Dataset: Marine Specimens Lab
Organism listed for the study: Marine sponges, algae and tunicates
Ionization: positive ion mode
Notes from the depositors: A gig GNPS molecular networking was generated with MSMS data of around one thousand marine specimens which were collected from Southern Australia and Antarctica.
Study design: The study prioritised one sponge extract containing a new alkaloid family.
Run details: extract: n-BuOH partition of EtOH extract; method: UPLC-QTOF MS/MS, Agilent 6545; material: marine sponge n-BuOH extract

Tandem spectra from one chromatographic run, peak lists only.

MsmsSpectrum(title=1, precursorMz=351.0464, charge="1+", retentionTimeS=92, peaks=[(263.975,59),(253.018,52),(251.013,52),(235.993,52),(221.985,32),(211.989,30),(199.081,116),(198.080,999),(197.074,62),(172.100,202),(171.092,119),(170.082,57),(169.076,34),(155.074,49),(131.072,199),(130.067,47),(112.090,58),(58.052,38),(57.046,377)])

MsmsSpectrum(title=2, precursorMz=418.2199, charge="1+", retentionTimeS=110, peaks=[(402.186,90),(400.219,50),(384.186,298),(383.192,344),(382.189,999),(327.141,51),(321.042,56),(272.075,74),(248.013,72),(246.035,53),(220.023,83),(213.106,78),(203.116,46),(203.009,109),(182.015,56),(180.013,116),(177.984,59),(164.017,83),(163.004,57),(162.018,908),(155.115,49),(154.089,44),(134.971,51),(93.069,43),(73.064,78),(69.068,118),(58.064,45),(57.042,47)])

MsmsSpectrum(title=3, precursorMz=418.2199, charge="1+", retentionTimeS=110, peaks=[(385.191,62),(384.189,411),(383.191,441),(382.191,999),(331.143,80),(298.086,60),(290.175,113),(264.059,120),(262.965,52),(248.024,62),(245.048,50),(240.147,70),(237.191,51),(234.034,73),(214.071,63),(205.010,70),(204.013,62),(203.013,147),(192.026,95),(163.020,57),(162.019,655),(160.985,62),(159.990,170),(127.130,56),(108.043,69),(83.083,106),(69.073,68),(55.056,61)])

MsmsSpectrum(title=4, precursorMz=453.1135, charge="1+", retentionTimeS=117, peaks=[(381.031,171),(379.032,83),(364.032,176),(363.027,999),(362.027,176),(361.028,768),(335.043,45),(307.995,57),(306.989,432),(306.022,54),(305.991,85),(304.988,280),(294.003,76),(292.007,54),(281.009,118),(279.012,79),(278.001,41),(276.997,55),(251.981,101),(249.985,126),(226.070,158),(200.093,115),(199.086,83),(198.074,143),(159.065,53),(98.069,142),(86.068,87),(57.044,265)])

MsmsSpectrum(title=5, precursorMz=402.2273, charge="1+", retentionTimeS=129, peaks=[(386.196,230),(385.207,209),(384.204,685),(309.241,48),(300.105,79),(298.273,162),(290.234,70),(276.078,56),(274.070,36),(247.065,40),(246.061,57),(231.039,85),(219.022,35),(218.031,43),(217.025,45),(216.021,79),(215.998,71),(203.004,90),(202.020,40),(179.987,59),(164.021,122),(162.020,999),(159.993,105),(112.073,58),(107.079,69),(94.028,45),(83.084,68),(67.057,45)])

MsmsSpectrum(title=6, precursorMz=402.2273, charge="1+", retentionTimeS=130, peaks=[(386.204,142),(385.209,220),(384.204,550),(384.174,41),(326.124,41),(300.107,43),(290.229,48),(278.202,44),(277.095,41),(276.084,48),(263.123,39),(261.080,50),(234.156,38),(218.022,110),(217.021,85),(206.100,44),(204.012,45),(176.054,40),(164.012,84),(163.023,61),(162.998,51),(162.020,999),(119.967,43),(110.069,69),(81.032,73),(69.069,40),(57.071,38),(55.055,70)])

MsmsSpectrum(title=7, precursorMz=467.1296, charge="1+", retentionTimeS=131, peaks=[(395.050,659),(393.048,502),(377.041,242),(375.038,891),(349.052,226),(347.024,150),(321.003,139),(319.002,323),(306.006,182),(305.008,177),(304.006,268),(295.024,772),(293.016,411),(291.002,395),(288.991,230),(268.136,217),(267.125,174),(265.107,188),(241.095,299),(240.087,999),(214.112,607),(213.099,196),(212.096,538),(211.086,172),(210.076,251),(201.098,137),(173.082,165),(104.105,310)])

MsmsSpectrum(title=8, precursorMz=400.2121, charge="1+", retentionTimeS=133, peaks=[(384.203,120),(316.103,31),(314.120,31),(307.221,34),(296.268,65),(288.070,31),(275.088,30),(248.047,39),(184.084,39),(164.017,64),(163.021,65),(162.020,999),(137.046,100),(91.052,35),(80.046,34)])

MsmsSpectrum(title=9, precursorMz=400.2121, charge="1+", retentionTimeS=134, peaks=[(385.207,69),(384.208,106),(382.185,99),(375.227,67),(371.176,76),(316.100,76),(306.226,101),(303.099,71),(302.087,134),(297.262,65),(293.215,68),(272.083,87),(248.048,77),(247.113,83),(203.014,59),(168.088,59),(164.093,57),(164.018,195),(163.021,112),(162.020,999),(154.088,65),(137.049,136),(126.126,91),(109.101,110),(108.025,63),(97.100,96),(81.016,62),(59.074,77)])

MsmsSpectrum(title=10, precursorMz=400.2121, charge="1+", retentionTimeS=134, peaks=[(384.210,54),(382.189,57),(378.169,41),(307.221,74),(304.088,90),(303.086,44),(297.260,39),(296.256,102),(274.085,39),(231.034,41),(222.129,44),(203.110,40),(192.118,57),(189.094,48),(173.131,40),(164.091,45),(164.011,72),(163.019,127),(162.019,999),(159.988,58),(153.038,44),(140.105,84),(138.074,41),(133.066,46),(95.082,52),(69.031,60),(67.054,88),(58.064,42)])

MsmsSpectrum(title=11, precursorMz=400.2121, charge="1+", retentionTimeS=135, peaks=[(385.207,58),(384.210,39),(382.190,56),(316.108,30),(310.095,60),(306.228,49),(288.071,106),(284.071,41),(275.054,36),(245.045,41),(244.047,67),(192.126,33),(178.116,41),(163.026,39),(162.018,999),(159.991,52),(150.075,38),(140.105,36),(137.065,36),(130.978,42),(112.074,46),(108.035,33),(99.082,31),(96.028,32),(86.061,62),(85.026,49),(65.036,47),(53.037,47)])

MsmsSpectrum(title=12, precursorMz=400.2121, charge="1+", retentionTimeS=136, peaks=[(314.084,78),(308.217,59),(307.228,37),(306.219,74),(296.257,67),(288.074,91),(267.178,31),(262.174,49),(258.174,38),(237.123,42),(204.117,40),(195.162,62),(164.037,52),(163.011,92),(162.018,999),(130.979,63),(122.047,35),(110.046,42),(95.083,87),(83.088,55),(81.068,75),(58.067,46),(57.044,34)])

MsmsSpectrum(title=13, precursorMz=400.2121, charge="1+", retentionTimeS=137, peaks=[(382.184,65),(316.110,33),(306.223,79),(304.083,42),(302.086,44),(298.259,61),(296.268,70),(296.250,80),(289.079,85),(288.074,81),(234.034,32),(164.089,89),(164.018,122),(163.021,48),(162.020,999),(152.078,37),(140.064,33),(91.052,36),(81.072,59),(79.055,44),(58.064,51)])

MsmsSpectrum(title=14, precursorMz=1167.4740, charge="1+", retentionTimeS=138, peaks=[(1167.468,999),(1151.447,20),(1149.455,19),(1141.473,17),(1140.472,15),(1139.472,30),(1121.524,16),(1106.467,24),(1105.478,85),(1104.469,157),(1103.465,203),(1087.487,30),(1086.494,21),(1085.507,45),(1061.515,15),(1060.527,16),(1059.510,26),(1040.465,18),(1039.472,45),(1021.485,23),(995.505,20),(897.444,16),(896.454,21),(848.210,21),(836.426,17),(764.361,19),(742.372,15),(292.255,18)])

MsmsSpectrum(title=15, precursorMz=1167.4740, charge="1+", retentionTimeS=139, peaks=[(1167.478,999),(1150.469,22),(1149.476,40),(1140.467,19),(1139.481,26),(1106.474,31),(1105.464,99),(1104.475,315),(1103.471,269),(1086.505,37),(1085.547,43),(1085.499,66),(1077.428,18),(1060.529,26),(1059.526,29),(1040.486,19),(1040.459,20),(1039.453,40),(1021.496,33),(1020.418,26),(890.388,19),(863.250,22),(851.513,21),(837.397,18),(814.455,19),(764.360,27),(741.378,21),(661.349,18)])

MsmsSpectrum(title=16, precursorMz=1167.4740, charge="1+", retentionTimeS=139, peaks=[(1167.475,999),(1150.460,23),(1149.468,28),(1140.485,19),(1106.483,17),(1105.465,70),(1104.472,152),(1103.474,290),(1087.497,17),(1086.516,29),(1085.501,61),(1077.454,17),(1075.483,24),(1060.512,19),(1059.539,20),(1059.506,30),(1040.453,20),(1039.479,36),(1004.409,17),(931.506,20),(896.453,24),(700.374,18),(631.144,18),(630.141,19),(615.138,17),(560.309,28),(473.111,19),(205.083,17)])

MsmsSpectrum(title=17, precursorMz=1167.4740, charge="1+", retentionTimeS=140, peaks=[(1167.474,999),(1150.465,21),(1149.454,27),(1139.468,48),(1106.480,27),(1106.450,34),(1105.476,119),(1104.483,179),(1103.479,297),(1086.496,48),(1085.485,65),(1060.521,21),(1059.530,33),(1039.470,70),(1022.514,22),(1021.482,27),(997.507,20),(995.544,20),(947.450,28),(940.403,23),(896.468,23),(856.474,27),(848.221,23),(608.375,28),(386.125,21),(303.096,20),(292.263,25),(70.064,26)])

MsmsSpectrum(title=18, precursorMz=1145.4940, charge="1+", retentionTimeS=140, peaks=[(1145.488,999),(1127.477,217),(1117.509,263),(1083.487,215),(1082.542,267),(1082.487,362),(1081.493,483),(1063.508,382),(1054.499,316),(1037.538,291),(827.234,431),(826.230,302),(813.441,234),(806.379,195),(703.375,207),(686.361,204),(608.165,421),(590.152,240),(562.158,200),(556.333,236),(538.327,337),(509.176,196),(427.090,286),(321.259,320),(320.254,459),(293.263,272),(292.264,516),(70.062,258)])

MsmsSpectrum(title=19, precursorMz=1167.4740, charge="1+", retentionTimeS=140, peaks=[(1167.475,999),(1149.467,34),(1140.489,19),(1123.446,23),(1106.471,33),(1105.476,82),(1104.470,192),(1103.472,308),(1086.510,30),(1085.536,25),(1085.486,60),(1059.545,23),(1040.495,57),(1039.473,25),(1021.499,26),(1004.434,21),(995.532,35),(957.506,28),(873.396,22),(791.416,25),(769.451,19),(768.473,29),(750.452,41),(728.357,25),(720.227,26),(701.207,22),(612.160,29),(277.113,23)])

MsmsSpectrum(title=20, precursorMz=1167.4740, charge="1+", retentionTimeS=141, peaks=[(1167.474,999),(1140.464,34),(1139.452,66),(1106.493,29),(1106.442,29),(1105.463,96),(1104.484,133),(1103.470,358),(1086.537,36),(1086.508,49),(1085.517,50),(1085.485,71),(1075.486,42),(1039.467,115),(947.428,27),(928.247,24),(893.390,28),(850.240,33),(835.535,24),(832.229,26),(824.415,26),(795.153,34),(695.169,29),(630.156,48),(596.372,24),(530.148,28),(516.166,67),(246.044,26)])

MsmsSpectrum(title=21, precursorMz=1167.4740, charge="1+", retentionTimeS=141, peaks=[(1167.469,999),(1149.448,28),(1139.492,28),(1106.477,44),(1105.469,82),(1104.480,119),(1104.081,27),(1103.472,193),(1087.493,41),(1086.498,43),(1085.487,41),(1060.516,39),(1059.525,48),(1040.468,44),(1039.500,57),(1039.455,75),(1021.511,47),(1021.484,45),(1012.430,35),(912.419,34),(878.440,33),(850.216,32),(835.395,39),(750.463,28),(741.386,41),(674.367,39),(561.317,27),(293.261,32)])

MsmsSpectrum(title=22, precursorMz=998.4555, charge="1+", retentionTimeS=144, peaks=[(935.448,106),(934.463,120),(916.476,116),(891.528,122),(890.499,135),(684.396,107),(680.214,180),(679.203,248),(579.218,138),(557.340,226),(556.336,360),(540.325,133),(539.324,140),(538.336,186),(487.223,177),(446.331,162),(409.309,114),(392.297,135),(391.293,208),(337.281,107),(321.262,323),(320.258,722),(319.151,112),(294.243,134),(293.265,147),(292.263,999),(219.080,108),(70.065,541)])

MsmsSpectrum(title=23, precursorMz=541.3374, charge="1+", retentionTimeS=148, peaks=[(541.336,999),(514.275,462),(483.290,741),(482.292,806),(426.327,351),(336.997,584),(291.079,408),(281.183,540),(244.167,480),(237.146,497),(211.143,428),(205.143,562),(205.121,418),(201.131,412),(188.150,384),(178.124,517),(173.136,414),(164.108,671),(162.109,347),(159.116,350),(150.092,977),(139.089,425),(138.055,505),(82.063,365),(81.071,384),(67.054,343),(59.047,519),(55.054,422)])

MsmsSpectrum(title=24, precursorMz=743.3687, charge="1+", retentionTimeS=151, peaks=[(743.359,150),(682.357,52),(681.369,96),(680.375,515),(679.371,999),(661.359,93),(618.373,49),(617.399,82),(617.374,95),(616.374,463),(615.373,846),(596.330,49),(590.363,90),(589.354,156),(588.343,58),(575.341,50),(557.370,45),(533.341,53),(532.348,86),(529.337,45),(486.331,46),(483.149,90),(437.169,48),(417.180,58),(403.296,77),(347.121,48),(250.101,69),(222.130,51)])

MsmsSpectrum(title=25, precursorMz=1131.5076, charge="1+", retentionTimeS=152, peaks=[(1131.507,999),(1113.495,18),(1070.512,37),(1069.505,69),(1068.508,205),(1067.507,297),(1040.487,18),(1005.537,11),(1004.503,42),(1003.506,94),(978.506,13),(977.501,12),(963.476,19),(933.495,11),(850.485,10),(811.227,10),(772.292,10),(768.420,10),(694.266,11),(650.219,10),(637.277,10),(574.153,10),(511.342,10),(423.016,11),(347.093,18)])

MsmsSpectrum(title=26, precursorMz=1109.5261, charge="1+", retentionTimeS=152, peaks=[(1109.526,999),(1093.524,104),(1092.519,189),(1091.517,158),(1047.527,156),(1046.524,439),(1045.525,578),(1028.516,120),(1027.515,104),(981.516,89),(703.380,184),(686.369,95),(685.368,97),(573.201,115),(572.198,345),(556.339,151),(554.193,123),(539.330,160),(538.331,292),(526.196,96),(391.296,229),(338.262,119),(321.259,103),(320.257,162),(310.276,95),(292.264,249),(167.079,89),(70.067,291)])

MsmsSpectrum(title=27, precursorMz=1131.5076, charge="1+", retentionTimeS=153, peaks=[(1131.508,999),(1113.491,11),(1070.526,12),(1070.489,10),(1069.524,56),(1068.838,10),(1068.511,171),(1067.509,326),(1053.513,14),(1040.488,13),(1005.549,13),(1005.513,13),(1004.509,47),(1003.509,121),(977.502,14),(963.458,12),(850.442,12),(822.418,11),(637.384,14),(504.171,12),(364.101,11)])

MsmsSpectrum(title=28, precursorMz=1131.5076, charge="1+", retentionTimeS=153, peaks=[(1131.511,999),(1070.510,13),(1069.511,68),(1068.508,211),(1068.423,12),(1067.514,360),(1052.453,13),(1040.489,11),(1005.529,17),(1004.518,38),(1003.512,130),(977.482,18),(918.450,17),(724.469,13),(684.261,22),(667.232,11),(346.158,16),(303.138,14)])

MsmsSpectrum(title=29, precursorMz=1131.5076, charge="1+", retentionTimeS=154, peaks=[(1131.508,999),(1125.921,17),(1125.250,19),(1094.973,18),(1070.545,27),(1070.514,29),(1069.515,114),(1068.939,15),(1068.510,235),(1067.506,433),(1052.487,24),(1049.479,15),(1006.502,15),(1005.495,16),(1004.506,107),(1003.511,86),(964.477,15),(940.359,17),(935.497,27),(934.462,16),(832.418,16),(806.881,29),(753.304,15),(750.443,14),(605.186,21),(522.273,18),(427.236,18),(341.125,18)])

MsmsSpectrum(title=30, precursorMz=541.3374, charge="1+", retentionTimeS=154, peaks=[(541.339,999),(524.340,271),(486.267,257),(482.296,598),(479.282,239),(292.260,266),(269.133,249),(266.813,242),(215.145,257),(210.154,256),(209.139,358),(206.199,249),(205.145,626),(196.133,311),(192.112,550),(164.109,659),(157.098,237),(150.095,575),(145.100,292),(138.093,347),(133.105,245),(119.089,323),(95.087,392),(85.029,364),(83.090,362),(69.036,504),(66.011,262),(55.057,452)])
